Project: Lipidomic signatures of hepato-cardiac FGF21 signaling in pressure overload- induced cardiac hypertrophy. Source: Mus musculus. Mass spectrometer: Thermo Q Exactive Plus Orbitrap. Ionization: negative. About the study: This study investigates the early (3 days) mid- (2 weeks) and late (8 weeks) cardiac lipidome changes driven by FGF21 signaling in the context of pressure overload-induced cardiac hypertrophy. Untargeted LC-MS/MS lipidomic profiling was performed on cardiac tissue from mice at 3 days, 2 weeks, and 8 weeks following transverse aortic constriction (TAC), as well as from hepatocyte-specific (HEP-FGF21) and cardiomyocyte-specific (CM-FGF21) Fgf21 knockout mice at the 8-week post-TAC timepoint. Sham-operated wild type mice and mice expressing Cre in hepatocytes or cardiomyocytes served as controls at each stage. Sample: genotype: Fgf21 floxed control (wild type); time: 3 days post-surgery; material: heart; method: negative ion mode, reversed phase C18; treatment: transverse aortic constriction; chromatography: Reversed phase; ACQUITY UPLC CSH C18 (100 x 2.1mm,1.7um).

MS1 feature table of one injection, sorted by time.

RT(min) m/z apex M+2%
2.99 340.941 1.0e5 -
2.99 447.028 9.9e4 -
2.99 487.021 8.4e4 -
2.99 331.829 8.4e4 -
2.99 551.034 7.7e4 -
2.99 529.031 7.4e4 -
2.99 565.715 7.3e4 -
2.99 509.024 6.9e4 -
3.00 259.904 1.3e5 -
3.00 528.187 1.2e5 -
3.00 190.858 1.1e5 -
3.00 489.789 1.1e5 -
3.00 473.283 9.8e4 -
3.00 530.188 9.7e4 -
3.00 825.074 7.4e4 -
3.00 297.163 7.3e4 -
3.00 533.189 7.2e4 -
3.01 199.864 1.6e5 -
3.01 387.027 1.3e5 -
3.01 244.897 1.3e5 -
3.01 383.016 1.0e5 -
3.01 230.988 8.4e4 -
3.01 203.857 8.0e4 -
3.01 369.000 8.0e4 -
3.01 501.036 7.7e4 -
3.01 344.998 7.3e4 -
3.01 481.030 7.0e4 -
3.01 543.047 6.9e4 -
3.01 183.916 6.9e4 -
3.01 331.003 6.5e4 -
3.01 326.889 6.5e4 -
3.02 260.899 2.6e5 -
3.02 202.862 1.7e5 -
3.02 333.019 9.4e4 -
3.02 308.998 8.6e4 -
3.02 245.004 8.3e4 -
3.02 369.036 7.9e4 -
3.02 511.040 7.3e4 -
3.02 399.027 7.2e4 -
3.02 435.028 6.9e4 -
3.02 349.014 6.9e4 -
3.03 433.012 1.0e5 -
3.03 197.002 9.8e4 -
3.03 365.025 9.2e4 -
3.03 419.033 9.1e4 -
3.03 353.025 9.0e4 -
3.03 192.855 8.0e4 -
3.03 154.991 7.6e4 -
3.03 363.010 7.1e4 -
3.03 655.041 7.0e4 -
3.03 515.015 7.0e4 -
3.03 367.004 6.8e4 -
3.03 451.003 6.5e4 -
3.03 193.086 6.5e4 -
3.03 539.035 6.5e4 -
3.03 625.050 6.5e4 -
3.04 355.020 1.6e5 -
3.04 373.011 1.3e5 -
3.04 337.030 1.2e5 -
3.04 186.998 1.0e5 -
3.04 229.009 9.8e4 -
3.04 451.039 7.9e4 -
3.04 230.988 7.8e4 -
3.04 321.018 7.2e4 -
3.04 410.177 7.2e4 -
3.05 401.006 7.5e4 -
3.13 736.520 9.5e4 -
3.16 256.955 7.1e4 -
3.17 492.347 2.4e5 -
3.25 839.488 1.6e5 -
3.27 494.362 7.0e4 -
3.29 866.557 8.2e4 -
3.33 815.488 1.5e5 -
3.34 511.277 1.4e5 -
3.43 425.307 1.0e5 -
3.51 791.488 1.4e5 -
3.52 882.552 8.1e4 -
3.54 624.425 2.7e5 -
3.59 650.441 9.0e4 -
3.59 245.004 6.4e4 -
3.60 173.925 1.0e5 -
3.61 767.488 1.6e5 -
3.69 474.363 6.5e4 -
3.70 212.997 6.7e4 -
3.77 217.878 1.2e5 -
3.78 300.785 8.8e4 -
3.78 369.036 6.9e4 -
3.79 386.209 3.2e5 -
3.79 305.023 9.1e4 -
3.79 343.853 8.9e4 -
3.79 490.786 8.8e4 -
3.79 337.030 8.6e4 -
3.79 415.212 8.5e4 -
3.79 245.004 8.2e4 -
3.79 152.996 7.8e4 -
3.79 198.941 7.6e4 -
3.79 428.188 7.5e4 -
3.79 685.070 7.4e4 -
3.79 222.884 6.5e4 -
3.80 220.887 1.1e5 -
3.80 212.997 9.7e4 -
3.80 551.034 7.8e4 -
3.80 324.895 7.5e4 -
3.80 542.165 7.1e4 -
3.80 230.988 6.8e4 -
3.82 511.277 1.6e5 -
3.82 526.170 1.4e5 -
3.82 242.906 9.2e4 -
3.82 201.940 8.4e4 -
3.82 437.023 8.4e4 -
3.82 365.025 7.3e4 -
3.82 341.885 7.2e4 -
3.82 567.029 6.7e4 -
3.83 273.017 1.3e5 -
3.83 243.953 1.1e5 -
3.83 456.833 1.0e5 -
3.83 423.008 7.8e4 -
3.83 545.026 6.7e4 -
3.83 260.905 6.5e4 -
3.84 412.193 2.7e5 -
3.84 355.020 1.3e5 -
3.84 268.986 7.5e4 -
3.84 224.998 6.8e4 -
3.84 855.504 6.6e4 -
3.85 180.988 1.1e5 -
3.87 409.206 9.8e4 -
3.91 870.531 7.6e4 -
3.92 417.877 8.3e4 -
3.98 234.820 9.5e4 -
4.01 245.004 7.1e4 -
4.04 638.441 6.7e4 -
4.08 867.520 2.7e5 14
4.09 843.520 1.4e5 -
4.10 854.499 1.3e5 -
4.12 819.520 1.5e5 -
4.12 905.521 9.0e4 -
4.15 346.178 8.3e4 -
4.15 197.856 8.2e4 -
4.20 200.851 1.9e5 -
4.20 880.515 1.3e5 -
4.22 764.468 8.1e4 -
4.22 299.777 6.9e4 -
4.22 212.997 6.8e4 -
4.27 896.547 2.7e5 18
4.27 219.832 1.9e5 -
4.32 831.503 9.9e4 -
4.36 830.499 1.5e5 -
4.38 855.504 1.6e5 -
4.39 221.829 6.5e4 -
4.40 869.536 1.1e5 -
4.43 817.504 1.4e5 -
4.43 243.899 1.2e5 -
4.43 793.504 6.7e4 -
4.44 230.988 6.8e4 -
4.45 277.875 1.2e5 -
4.45 245.004 6.5e4 -
4.47 821.591 1.2e5 -
4.48 220.887 1.1e5 -
4.49 795.520 1.0e5 -
4.49 222.884 7.3e4 -
4.50 287.904 2.2e5 -
4.52 808.494 1.5e5 -
4.52 212.997 6.9e4 -
4.53 772.515 9.7e4 -
4.54 283.782 1.1e5 -
4.54 882.551 8.6e4 -
4.56 256.955 7.4e4 -
4.65 652.457 3.0e5 -
4.71 244.917 6.5e4 -
4.72 844.515 2.0e5 -
4.72 743.488 1.1e5 -
4.73 349.817 1.1e5 -
4.73 1071.492 7.9e4 -
4.73 446.804 6.6e4 -
4.74 938.594 9.6e4 -
4.74 227.907 9.2e4 -
4.74 322.798 9.1e4 -
4.74 933.423 8.1e4 -
4.74 331.829 7.0e4 -
4.75 229.861 1.7e5 -
4.75 332.827 1.7e5 -
4.75 860.546 8.2e4 -
4.75 762.509 7.8e4 -
4.75 243.914 7.4e4 -
4.76 787.503 9.8e4 -
4.76 358.848 8.9e4 -
4.76 212.997 8.5e4 -
4.76 245.004 7.3e4 -
4.79 899.565 1.0e5 -
4.79 418.997 7.2e4 -
4.79 365.005 6.6e4 -
4.81 894.567 7.9e4 -
4.83 834.531 2.4e5 -
4.83 409.312 1.9e5 -
4.83 230.988 8.9e4 -
4.83 245.004 7.5e4 -
4.85 795.519 2.3e5 -
4.85 875.565 7.5e4 -
4.87 825.539 1.4e5 -
4.88 874.563 1.3e5 -
4.88 936.509 7.6e4 -
4.88 745.504 6.7e4 -
4.88 647.053 6.6e4 -
4.89 971.460 1.7e5 -
4.89 796.523 1.4e5 -
4.89 212.997 1.0e5 -
4.89 183.855 7.3e4 -
4.91 970.461 9.2e4 -
4.92 301.956 1.3e5 -
4.92 641.045 6.5e4 -
4.93 821.535 1.2e5 -
4.93 255.006 8.6e4 -
4.95 723.502 7.5e4 -
4.95 245.004 7.0e4 -
4.96 359.846 1.2e5 -
4.96 389.006 8.5e4 -
4.97 856.551 2.3e5 -
4.97 262.995 1.0e5 -
4.97 216.846 9.0e4 -
4.97 312.992 7.6e4 -
4.99 722.499 1.9e5 -
4.99 230.988 8.8e4 -
4.99 973.473 6.6e4 -
5.00 226.994 1.5e5 -
5.00 343.853 1.1e5 -
5.00 893.483 7.0e4 -
5.00 271.001 6.8e4 -
5.01 894.481 8.1e4 -
5.02 245.004 9.0e4 -
5.03 871.445 8.8e4 -
5.03 377.005 7.0e4 -
5.05 245.004 9.3e4 -
5.05 314.861 8.1e4 -
5.05 772.494 6.9e4 -
5.06 760.493 2.4e5 -
5.06 749.546 2.3e5 -
5.06 804.499 1.2e5 -
5.06 212.997 9.3e4 -
5.07 341.858 2.7e5 -
5.08 334.824 7.1e4 -
5.09 778.504 6.7e4 -
5.10 810.509 1.6e5 -
5.10 209.004 1.4e5 -
5.11 860.546 2.4e5 -
5.12 962.523 1.2e5 -
5.12 858.566 9.7e4 -
5.12 399.010 7.6e4 -
5.13 748.514 2.5e5 -
5.15 788.523 1.1e5 -
5.15 838.517 7.0e4 -
5.16 916.534 1.0e5 -
5.16 435.008 7.4e4 -
5.17 997.476 2.2e5 -
5.17 996.477 1.3e5 -
5.17 267.006 8.9e4 -
5.17 230.988 8.5e4 -
5.17 960.444 8.3e4 -
5.17 531.027 6.7e4 -
5.18 908.583 2.1e5 28
5.18 788.526 8.5e4 -
5.18 289.012 7.8e4 -
5.18 481.013 7.5e4 -
5.19 207.004 8.1e4 -
5.19 397.011 6.7e4 -
5.20 749.518 1.2e5 -
5.20 786.509 6.8e4 -
5.22 403.021 9.0e4 -
5.23 230.988 9.4e4 -
5.23 245.004 9.0e4 -
5.24 205.009 9.3e4 -
5.25 212.997 1.2e5 -
5.25 180.991 7.3e4 -
5.26 233.004 1.6e5 -
5.26 358.996 7.8e4 -
5.26 283.021 6.4e4 -
5.27 447.028 1.1e5 -
5.28 259.001 1.7e5 -
5.28 736.494 1.6e5 -
5.28 829.523 9.3e4 -
5.28 537.018 7.4e4 -
5.28 477.018 7.3e4 -
5.28 461.044 7.2e4 -
5.28 555.047 6.9e4 -
5.28 179.011 6.6e4 -
5.28 236.999 6.4e4 -
5.29 173.925 1.4e5 -
5.29 369.000 1.1e5 -
5.29 891.551 1.0e5 -
5.29 814.522 1.0e5 -
5.29 579.028 9.8e4 -
5.29 523.040 8.1e4 -
5.29 161.893 8.0e4 -
5.29 164.894 7.9e4 -
5.29 651.028 7.6e4 -
5.29 431.033 6.8e4 -
5.29 597.019 6.7e4 -
5.30 762.510 1.1e5 -
5.30 164.996 8.9e4 -
5.30 377.025 8.0e4 -
5.30 158.892 7.5e4 -
5.30 203.940 7.0e4 -
5.30 685.051 6.8e4 -
5.30 539.035 6.8e4 -
5.30 693.038 6.7e4 -
5.30 591.028 6.4e4 -
5.30 673.032 6.4e4 -
5.32 942.549 1.9e5 -
5.32 828.519 1.9e5 -
5.32 337.030 1.3e5 -
5.32 547.058 9.7e4 -
5.32 202.939 9.2e4 -
5.32 336.994 9.2e4 -
5.32 483.046 9.1e4 -
5.32 409.031 8.5e4 -
5.32 313.012 8.4e4 -
5.32 359.015 8.2e4 -
5.32 236.995 8.1e4 -
5.32 421.012 8.1e4 -
5.32 467.014 7.7e4 -
5.32 629.025 7.4e4 -
5.32 619.022 7.2e4 -
5.32 575.034 6.9e4 -
5.32 657.057 6.9e4 -
5.32 609.038 6.9e4 -
5.32 163.000 6.5e4 -
5.33 864.533 1.8e5 -
5.33 305.023 1.3e5 -
5.33 790.504 1.3e5 -
5.33 229.009 1.1e5 -
5.33 271.001 8.9e4 -
5.33 281.006 8.7e4 -
5.33 627.046 8.0e4 -
5.33 581.024 7.7e4 -
5.33 697.050 7.1e4 -
5.33 393.000 7.0e4 -
5.33 491.016 6.7e4 -
5.33 317.007 6.6e4 -
5.33 629.062 6.5e4 -
5.34 565.049 8.2e4 -
5.34 587.035 7.2e4 -
5.34 475.022 7.2e4 -
5.34 247.020 7.0e4 -
5.35 365.025 1.2e5 -
5.35 319.003 1.2e5 -
5.35 162.998 1.1e5 -
5.35 625.050 1.1e5 -
5.35 371.015 1.1e5 -
5.35 852.577 9.2e4 -
5.35 252.991 8.1e4 -
5.35 499.021 7.7e4 -
5.35 451.003 7.4e4 -
5.35 607.060 6.8e4 -
5.35 631.041 6.8e4 -
5.35 169.007 6.7e4 -
5.35 641.025 6.6e4 -
5.36 815.544 2.3e5 -
5.36 241.010 1.7e5 -
5.36 351.009 1.4e5 -
5.36 943.552 1.4e5 -
5.36 186.998 1.3e5 -
5.36 1025.494 1.1e5 -
5.36 469.030 1.1e5 -
5.36 865.536 1.1e5 -
5.36 391.002 9.9e4 -
5.36 503.016 8.9e4 -
5.36 990.544 8.8e4 -
5.36 295.001 8.6e4 -
5.36 185.002 8.5e4 -
5.36 260.999 8.1e4 -
5.36 459.028 7.5e4 -
5.36 511.021 7.5e4 -
5.36 449.024 7.5e4 -
5.36 195.006 7.0e4 -
5.36 465.055 6.9e4 -
5.36 348.994 6.7e4 -
5.36 489.038 6.5e4 -
5.36 271.021 6.4e4 -
5.37 529.031 1.0e5 -
5.37 547.022 8.9e4 -
5.37 463.040 8.2e4 -
5.37 227.013 7.1e4 -
5.37 173.002 7.1e4 -
5.37 681.038 6.6e4 -
5.38 289.012 8.5e4 -
5.38 860.419 8.3e4 -
5.38 515.052 7.8e4 -
5.38 633.037 7.7e4 -
5.38 908.423 7.5e4 -
5.38 581.044 7.1e4 -
5.38 345.018 6.8e4 -
5.38 613.031 6.7e4 -
5.38 541.031 6.7e4 -
5.39 336.994 8.0e4 -
5.39 573.038 7.3e4 -
5.39 287.033 6.4e4 -
5.40 1022.493 2.7e5 -
5.40 821.536 1.4e5 -
5.40 383.016 1.4e5 -
5.40 235.000 1.1e5 -
5.40 401.043 9.6e4 -
